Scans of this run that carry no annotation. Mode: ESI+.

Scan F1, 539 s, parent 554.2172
Strong, over 15%	554.2186, 338.1019, 310.1082, 252.1733
Weak, up to 15%	552.1982, 551.3411, 537.2061, 536.2086, 487.1447, 485.1318, 390.2101, 354.1224, 341.1020, 340.1269, 339.1017, 327.1557, 313.1396, 311.1133, 310.0688, 308.0520, 284.0528, 280.0572, 258.0804, 257.0800, 255.0568, 254.0439, 253.0837, 242.0447, 229.0853, 196.1123, 189.0541, 181.0866, 175.1108, 168.0787, 166.0457, 159.0748

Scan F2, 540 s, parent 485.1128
Strong, over 15%	485.1139
Weak, up to 15%	483.2326, 482.3590, 474.1871, 432.1672, 431.1477, 427.1140, 373.0980, 339.2928, 301.0781, 299.0736, 267.1129, 265.0870, 260.1029, 259.0916, 251.0406, 246.1208, 245.1177, 243.1014, 241.0878, 229.0858, 229.0488, 227.0414, 226.0501, 225.0595, 223.0641, 209.0324, 207.0352, 203.0718, 190.0610, 189.0535, 187.1435, 187.0776, 177.0582, 149.0491, 148.9974

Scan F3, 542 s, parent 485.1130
Strong, over 15%	485.1162, 283.1335, 265.0833, 259.0970, 243.1024, 229.0859, 189.0573, 148.9982
Weak, up to 15%	483.2570, 482.3782, 451.3070, 424.2776, 417.4734, 379.2855, 379.2505, 362.0845, 339.2955, 323.2021, 273.0597, 272.0561, 245.1180, 231.1073, 226.0638, 225.0653, 213.0540, 203.1794, 203.0719, 195.0958, 177.1279, 171.8319, 161.1302, 157.0961, 145.0991, 135.1162, 131.0501, 91.0560

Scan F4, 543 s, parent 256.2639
Strong, over 15%	256.2636, 229.0489, 227.0695, 217.0496, 205.0486, 201.0563
Weak, up to 15%	244.0718, 243.0684, 239.2429, 231.0945, 231.0676, 229.0854, 226.0614, 217.0864, 215.0684, 203.0683, 202.0314, 189.9996, 189.0551, 177.0537, 171.0771, 161.0632, 159.0450, 146.0370, 139.1083, 131.0501, 88.0745, 85.1025, 83.0835

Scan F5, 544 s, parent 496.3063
Strong, over 15%	496.3086, 252.1754, 251.1617, 250.1597, 196.1121, 181.0886, 169.1227, 166.0503, 121.0283, 85.0644
Weak, up to 15%	334.1642, 328.1936, 266.0909, 265.0831, 253.1782, 236.1419, 235.1341, 233.1004, 232.0975, 221.1122, 220.1115, 197.1131, 195.1025, 187.0759, 184.1117, 183.1031, 170.1278, 168.0797, 161.1336, 150.0533, 93.0702, 86.0688

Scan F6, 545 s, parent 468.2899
Strong, over 15%	468.2906, 412.2274, 368.3485, 340.2919, 339.2900, 311.2947, 308.1761, 253.1792, 252.1746, 196.1120, 183.0415, 181.0885, 155.0094
Weak, up to 15%	448.2918, 447.2846, 413.2309, 369.3517, 341.3001, 318.2254, 312.3007, 309.1843, 288.1051, 243.1019, 241.1234, 229.0868, 201.0507, 197.1148, 184.1098, 184.0444, 182.0962, 180.0813, 175.0378, 168.0786, 134.0594, 127.0167, 98.9836

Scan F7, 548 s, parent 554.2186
Strong, over 15%	554.2194, 338.1036, 310.1075
Weak, up to 15%	551.3272, 537.2065, 536.2083, 453.3034, 340.1193, 339.1040, 337.1490, 334.1655, 324.1668, 322.0715, 320.0890, 311.1096, 310.0714, 309.0590, 308.0570, 306.0735, 299.1964, 297.0652, 296.0961, 296.0550, 292.1007, 284.0538, 281.0650, 280.0607, 254.0450, 242.0442, 214.0512, 201.0562, 189.0560, 134.0625, 121.0294

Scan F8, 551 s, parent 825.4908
Strong, over 15%	446.2970, 445.2928, 344.2272, 343.2240, 181.0836
Weak, up to 15%	447.3021, 404.1933, 403.1894, 335.1247, 334.1135, 182.0874

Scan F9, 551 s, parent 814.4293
Strong, over 15%	435.2364, 434.2291, 403.1857, 381.2084, 366.1669, 313.1425
Weak, up to 15%	439.3152, 437.1970, 436.2365, 404.1960, 382.2104, 367.1684, 341.1179, 335.1264, 332.1164, 314.1442, 298.1154, 297.1096, 264.1011, 257.0800, 245.0789, 242.1200, 229.0873, 186.0538, 146.0580

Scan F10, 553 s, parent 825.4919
Strong, over 15%	449.2304, 446.2955, 445.2935, 403.1871, 343.2246, 335.1258, 181.0838
Weak, up to 15%	447.2982, 442.2078, 441.1993, 404.1896, 381.2032, 344.2265, 336.1256, 334.1176, 313.1459, 300.0847, 257.0808

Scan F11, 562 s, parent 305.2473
Strong, over 15%	305.2493, 287.2398, 95.0854
Weak, up to 15%	269.2281, 245.1181, 243.2149, 229.0900, 223.1735, 221.1513, 207.1361, 203.1449, 193.1210, 190.1349, 189.1303, 181.1253, 179.1087, 167.1055, 163.1475, 161.1334, 161.0948, 153.0893, 151.1445, 147.0802, 145.1023, 143.0836, 135.1159, 134.1045, 133.1016, 131.0835, 123.1179, 117.0682, 107.0847, 97.1005, 93.0700, 83.0851, 81.0701

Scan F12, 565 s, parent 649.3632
Strong, over 15%	255.1217, 254.1180, 105.0331
Weak, up to 15%	649.3640, 396.2568, 340.1162, 338.1012, 310.1088

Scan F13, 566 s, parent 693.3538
Strong, over 15%	255.1209, 254.1179, 105.0330

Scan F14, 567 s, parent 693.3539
Strong, over 15%	255.1213, 254.1178, 105.0335

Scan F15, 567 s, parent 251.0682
Strong, over 15%	251.0705, 235.1352, 228.1609, 220.1118, 199.1469, 196.1132, 195.1063, 182.0925, 181.0858, 131.0077
Weak, up to 15%	234.0827, 223.1290, 222.1270, 218.0725, 217.1514, 211.1268, 209.1188, 205.1535, 205.0868, 202.0661, 202.0504, 196.0615, 195.0633, 194.0964, 193.0884, 191.1750, 183.1085, 180.0797, 173.1317, 172.1169, 168.0826, 163.0320, 144.0826, 136.0714, 109.0645

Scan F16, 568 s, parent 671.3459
Strong, over 15%	671.3488, 509.2050, 345.2396, 276.1009
Weak, up to 15%	669.4143, 669.3356, 510.2054, 502.1873, 494.2205, 493.2046, 490.8143, 459.2126, 441.2071, 426.1532, 425.1465, 376.2707, 349.1401, 348.1868, 346.2451, 339.2248, 337.2016, 326.1281, 286.0689, 282.0768, 281.0774, 277.1069, 267.0619, 265.0865, 256.0933, 243.1769, 229.0858, 228.1341, 227.0292, 203.1770, 189.0531, 121.0299

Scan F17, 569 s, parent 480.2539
Strong, over 15%	480.2541, 425.1946, 424.1916, 253.1783, 252.1756, 251.0686, 196.1113
Weak, up to 15%	318.2212, 213.0555, 197.1167, 184.1120, 182.0947, 181.0882, 168.0823

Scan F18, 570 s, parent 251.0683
Strong, over 15%	251.0668, 196.1125, 195.8605, 181.0912, 180.0831, 177.0483
Weak, up to 15%	249.1114, 235.1666, 235.1401, 234.1270, 222.1274, 220.1111, 208.1377, 197.1827, 195.0733, 194.1089, 172.1161, 168.0840, 168.0345, 157.1004, 133.1032, 110.1085, 85.0623

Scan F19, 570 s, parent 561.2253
Strong, over 15%	561.2258, 319.1317, 265.0837
Weak, up to 15%	559.3916, 558.3369, 558.2510, 546.6677, 500.2007, 495.2591, 458.4445, 458.2412, 430.7534, 428.7198, 401.2257, 376.0493, 364.1449, 356.1401, 323.1424, 320.1365, 315.1544, 314.1203, 303.1125, 299.0997, 280.1947, 267.0862, 266.0876, 223.1470, 218.0772, 213.0565, 195.0114, 159.1135, 135.1176, 111.0817, 105.0311, 95.0800, 81.0330

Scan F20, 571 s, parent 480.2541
Strong, over 15%	480.2516, 424.1909, 253.1794, 252.1746, 251.0691, 196.1125, 181.0902
Weak, up to 15%	477.3330, 425.1991, 358.1396, 353.3050, 318.2178, 318.1721, 289.1080, 281.1148, 269.0800, 253.0743, 252.0741, 241.0884, 229.0887, 213.0572, 197.1157, 194.0449, 189.0535, 184.1123, 182.0932, 180.0803, 169.0900, 165.0683, 109.1040

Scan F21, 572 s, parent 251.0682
Strong, over 15%	249.1121, 235.1356, 234.1284, 232.1103, 221.1176, 220.1101, 219.1049, 205.0990, 195.1023, 195.0597, 191.1430, 191.0563, 181.0913, 177.0533, 175.1091, 169.0912, 159.0392, 155.0733, 141.0226, 135.1170, 127.0042, 108.0517, 105.0365, 97.0640, 85.0607, 79.0523
Weak, up to 15%	207.0911, 205.1673, 196.1109, 180.1058, 158.0580, 157.0965

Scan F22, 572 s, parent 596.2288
Strong, over 15%	596.2270, 541.1666, 540.1613, 529.1802, 528.1665, 299.0790, 298.0696, 287.0780, 286.0721, 270.0758, 258.0750
Weak, up to 15%	594.3541, 593.4041, 593.3000, 530.1743, 345.2281, 339.1147, 310.1073, 283.0852, 271.0808, 269.0623, 266.0831, 257.0771, 255.0961, 255.0600, 243.1104, 229.0918, 225.0873, 213.0553, 199.0439, 189.0552, 189.0120, 161.1303, 152.0702, 131.0508, 125.0563

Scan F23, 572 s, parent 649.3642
Strong, over 15%	255.1215, 254.1179, 105.0331
Weak, up to 15%	396.2542

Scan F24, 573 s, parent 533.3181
Strong, over 15%	251.1629, 250.1593, 235.1342
Weak, up to 15%	533.3214, 405.3712, 283.2631, 236.1385, 234.1267, 229.0873, 221.1194, 220.1108, 206.0959, 203.1774

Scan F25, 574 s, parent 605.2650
Strong, over 15%	605.2663, 587.2505, 345.2385, 339.1029, 338.1028, 310.1061
Weak, up to 15%	588.2574, 557.2076, 346.2456, 341.1139, 340.1173, 324.0876, 311.1096, 310.0662, 292.1018, 284.0543, 280.0602, 267.0520, 250.1598, 243.1727, 242.0433, 234.1234, 233.1192

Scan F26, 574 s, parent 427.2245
Strong, over 15%	427.2282, 425.2890, 425.2339, 159.1142
Weak, up to 15%	425.3662, 393.1487, 372.1988, 347.2040, 314.1723, 313.0905, 306.0794, 295.1477, 284.7688, 259.1683, 255.2075, 247.2174, 235.0975, 230.1937, 229.1899, 227.1373, 225.1673, 200.1141, 197.1239, 188.1516, 185.1320, 181.9539, 177.1229, 171.1143, 165.0898, 161.1294, 147.1158, 141.0183, 116.0820, 109.1033, 83.0867, 81.0665

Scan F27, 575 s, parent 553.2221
Strong, over 15%	497.1595, 338.1018, 312.1301, 311.1280
Weak, up to 15%	553.2181, 313.1434, 311.0760, 310.1069, 269.0779, 257.0806, 253.0861, 189.0533, 185.0639, 121.1053, 109.0998

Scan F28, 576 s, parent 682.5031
Strong, over 15%	682.5037
Weak, up to 15%	680.3234, 679.3800, 664.5039, 511.3578, 510.3475, 492.3415, 436.2005, 427.2278, 377.2609, 356.2186, 333.2044, 282.0857, 267.0622, 265.0764, 253.0482, 239.1784, 227.0685, 217.1209, 215.1807, 215.1381, 211.1491, 203.1798, 203.0702, 200.1100, 189.0562, 171.0847, 166.0480, 161.1296, 161.0985, 145.0974, 135.1150, 133.1022, 121.0988, 119.0838, 95.0838

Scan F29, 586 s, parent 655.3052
Strong, over 15%	428.2263, 427.2239
Weak, up to 15%	653.3409, 652.5013, 636.3248, 429.2335, 396.2516, 251.0694, 228.0374, 217.1207, 189.0535, 121.0273, 119.0838

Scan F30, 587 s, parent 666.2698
Strong, over 15%	666.2682, 598.2100, 479.2786, 478.2748, 428.2222, 427.2262, 405.2423, 381.2049, 354.1352, 345.2398, 326.1408, 313.1418, 288.0879, 273.0659, 260.1015, 259.0969, 255.1023, 254.1192, 189.0531, 163.1479, 105.0322
Weak, up to 15%	382.2108, 355.1356, 339.1071, 300.0901, 283.0872, 270.1307, 269.1179, 265.0846, 243.1026, 229.0858, 229.0470, 215.0665, 203.0675, 159.0459, 125.0583

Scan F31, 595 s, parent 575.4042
Strong, over 15%	519.3628, 346.0288, 345.2420, 324.2327, 227.1753, 199.1816, 183.1490, 86.0963
Weak, up to 15%	550.3931, 518.8628, 471.2997, 462.8168, 462.3233, 453.3464, 438.3129, 410.9841, 406.2809, 405.7777, 381.2072, 358.2122, 349.1438, 346.2417, 340.2617, 325.2336, 268.0734, 267.0652, 244.1752, 243.1676, 228.1788, 225.0518, 211.1450, 177.0528, 125.0571, 120.0795, 87.1001, 81.0301

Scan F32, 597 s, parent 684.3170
Strong, over 15%	684.3159, 682.2931, 681.4730, 442.2642, 441.2475, 440.2418, 428.2283, 427.2257, 317.2081, 278.1042, 233.0817, 217.1204, 203.0705, 175.0389, 166.0508, 121.0279
Weak, up to 15%	681.3225, 525.1561, 443.2563, 429.2345, 333.2015, 313.1465, 298.1162, 280.1269, 267.0597, 265.0822, 245.0818, 243.1087, 241.0469, 229.0877, 227.0329, 187.0419, 163.1460, 161.1341, 150.0532, 115.0745

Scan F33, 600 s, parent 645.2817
Strong, over 15%	645.2787, 366.1069, 265.0827
Weak, up to 15%	643.4128, 643.3480, 642.4207, 642.3199, 578.2263, 577.2224, 576.2133, 561.2084, 559.2046, 533.1608, 522.1567, 521.1577, 405.2005, 403.1857, 401.2137, 340.1130, 338.1040, 335.1768, 335.1287, 334.1173, 291.0562, 266.0850, 254.1187, 244.0640, 243.0979, 229.0899, 217.0858, 189.0552, 175.1119, 163.1491, 161.1329, 121.0993, 81.0688

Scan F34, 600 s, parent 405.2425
Strong, over 15%	405.2390, 403.2833, 403.2430, 403.1889, 335.1206, 334.1218, 295.1306, 281.1161, 269.1171, 267.1032, 255.1033, 243.1032, 203.0692, 189.0547, 177.0506, 163.1506, 131.0483
Weak, up to 15%	371.1134, 343.2240, 336.1298, 283.1288, 277.0867, 257.1185, 245.1130, 243.0648, 229.0842, 216.0691, 215.0737, 190.0581, 189.1650, 187.0374, 185.0969, 161.1299, 159.1175, 159.0435, 91.0548

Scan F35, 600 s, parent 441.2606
Strong, over 15%	441.2617, 439.3308, 425.3489, 423.7044, 403.1839, 123.0426, 109.0998, 81.0696
Weak, up to 15%	439.2497, 423.2746, 400.6803, 400.1794, 387.4583, 370.1584, 357.1993, 340.1982, 339.1862, 316.9875, 312.1499, 309.7738, 281.0870, 270.0657, 253.1458, 245.1940, 229.0657, 213.1562, 185.1304, 177.0417, 165.0913, 161.0956, 159.0825, 134.0571, 123.1134, 121.0606, 107.0486, 83.0843

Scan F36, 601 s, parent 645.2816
Strong, over 15%	645.2821, 265.0833
Weak, up to 15%	643.3208, 642.2785, 629.4878, 608.1998, 579.2186, 578.2149, 577.2221, 576.2150, 559.2151, 533.1524, 521.1555, 417.2841, 403.1846, 369.1015, 366.1113, 345.2425, 340.1187, 338.1004, 334.1144, 313.1467, 291.0655, 266.0869, 243.1013, 217.1201, 189.0515, 161.1337, 131.0866, 119.0818

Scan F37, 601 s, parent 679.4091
Strong, over 15%	679.4097, 266.1551, 196.1104, 181.0879, 166.0468, 121.0277
Weak, up to 15%	677.2982, 662.4048, 661.4061, 427.2233, 367.2106, 284.1660, 277.1772, 252.1366, 249.1474, 248.1406, 238.1646, 233.1199, 233.0908, 232.1151, 229.0853, 224.1429, 224.1063, 222.1260, 219.0999, 210.1274, 208.1063, 197.1174, 194.0958, 189.0512, 184.1119, 183.1016, 180.0827, 168.0798, 161.1290, 107.0501

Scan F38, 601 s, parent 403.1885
Strong, over 15%	403.1910, 397.0897, 347.1504, 335.1293, 334.1071, 323.1658, 309.1498, 307.1382, 295.1311, 281.1188, 269.1200, 266.0674, 260.1468, 256.1074, 255.1005, 243.1774, 243.1046, 243.0771, 241.0808, 231.0976, 230.0940, 229.0840, 213.0513, 203.1817, 203.0692, 201.1670, 201.0579, 189.0542, 161.1306, 159.1157, 159.0476, 153.0918, 149.1296, 147.0368, 134.0611, 121.0993

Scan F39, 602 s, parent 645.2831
Strong, over 15%	645.2821, 340.1134, 338.1027, 310.1046, 265.0844
Weak, up to 15%	643.4355, 643.3282, 642.3447, 620.1989, 578.2130, 577.2175, 401.2127, 369.1038, 366.1049, 351.2549, 339.1095, 323.2320, 314.1190, 291.0629, 283.0447, 281.0648, 280.0594, 272.0512, 267.0562, 266.0808, 264.0977, 259.0941, 259.0455, 257.0784, 255.0614, 245.0853, 242.0609, 218.0878, 174.0575, 121.0307, 119.0856

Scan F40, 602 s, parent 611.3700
Strong, over 15%	611.3681
Weak, up to 15%	609.4623, 609.3611, 608.2893, 602.3575, 598.9001, 597.8721, 597.3643, 591.3343, 485.1520, 484.7862, 484.2904, 483.2589, 474.1553, 472.2895, 410.7541, 376.7204, 368.7169, 359.2046, 354.7165, 349.1390, 313.1448, 311.1303, 303.1884, 291.0082, 282.1326, 257.0820, 229.0840, 217.1158, 201.0540, 189.0674, 161.1340, 149.1316, 121.0817, 121.0263, 119.0887

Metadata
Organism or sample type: Citrus sinensis
Acquired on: maXis 4G
Preparation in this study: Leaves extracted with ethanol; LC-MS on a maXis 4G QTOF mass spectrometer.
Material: leaf
Extract: ethanol
Method: maXis 4G LC-MS
Project: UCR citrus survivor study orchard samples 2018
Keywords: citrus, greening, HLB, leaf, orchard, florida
